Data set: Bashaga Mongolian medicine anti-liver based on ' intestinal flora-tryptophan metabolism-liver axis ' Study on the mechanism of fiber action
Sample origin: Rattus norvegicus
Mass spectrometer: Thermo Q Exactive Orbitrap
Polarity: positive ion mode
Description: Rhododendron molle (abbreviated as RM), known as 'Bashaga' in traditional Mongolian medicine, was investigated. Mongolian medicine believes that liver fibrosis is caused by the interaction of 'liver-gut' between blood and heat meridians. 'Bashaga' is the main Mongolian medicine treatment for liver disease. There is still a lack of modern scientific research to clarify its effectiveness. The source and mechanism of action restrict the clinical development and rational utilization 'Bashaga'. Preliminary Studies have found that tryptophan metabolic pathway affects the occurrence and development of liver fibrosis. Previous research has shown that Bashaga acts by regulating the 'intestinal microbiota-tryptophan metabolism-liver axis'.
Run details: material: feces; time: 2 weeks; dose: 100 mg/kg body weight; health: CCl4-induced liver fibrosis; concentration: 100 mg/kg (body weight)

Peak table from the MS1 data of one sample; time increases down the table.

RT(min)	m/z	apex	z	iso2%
9.09	338.2686	6.0e5	-	-
9.09	301.1408	5.9e5	-	-
9.09	868.5620	4.7e5	-	-
9.12	432.3139	1.8e6	1	-
9.12	460.7992	1.8e6	2	-
9.12	449.8081	1.1e6	2	-
9.12	824.5353	8.3e5	1	-
9.12	112.5200	5.4e5	-	-
9.12	486.3678	2.4e5	-	-
9.16	780.5092	1.7e6	1	-
9.16	411.3622	1.7e6	1	-
9.16	344.2792	1.5e6	-	-
9.16	487.3755	1.4e6	1	-
9.16	205.1950	1.1e6	-	-
9.16	584.3976	9.1e5	-	-
9.16	438.7862	8.7e5	2	-
9.16	427.7954	5.9e5	-	-
9.16	436.3082	4.7e5	-	-
9.16	785.4651	4.4e5	-	-
9.16	859.5380	4.2e5	-	-
9.16	429.3732	3.9e5	-	-
9.16	255.2317	3.2e5	-	-
9.16	251.2003	3.0e5	-	-
9.16	461.3257	2.1e5	-	-
9.16	326.1959	1.9e5	-	-
9.16	719.4543	1.9e5	-	-
9.20	323.2731	2.3e6	-	-
9.20	249.1848	1.4e6	-	-
9.20	263.2004	1.1e6	-	-
9.20	337.2846	7.1e5	-	-
9.20	245.2260	6.7e5	-	-
9.20	741.4381	6.5e5	-	-
9.20	195.1381	6.4e5	-	-
9.20	815.5112	5.6e5	-	-
9.20	223.1692	5.3e5	-	-
9.20	267.2681	3.8e5	-	-
9.20	303.2315	3.3e5	-	-
9.20	221.1535	2.7e5	-	-
9.20	181.1223	2.6e5	-	-
9.20	191.1432	2.5e5	-	-
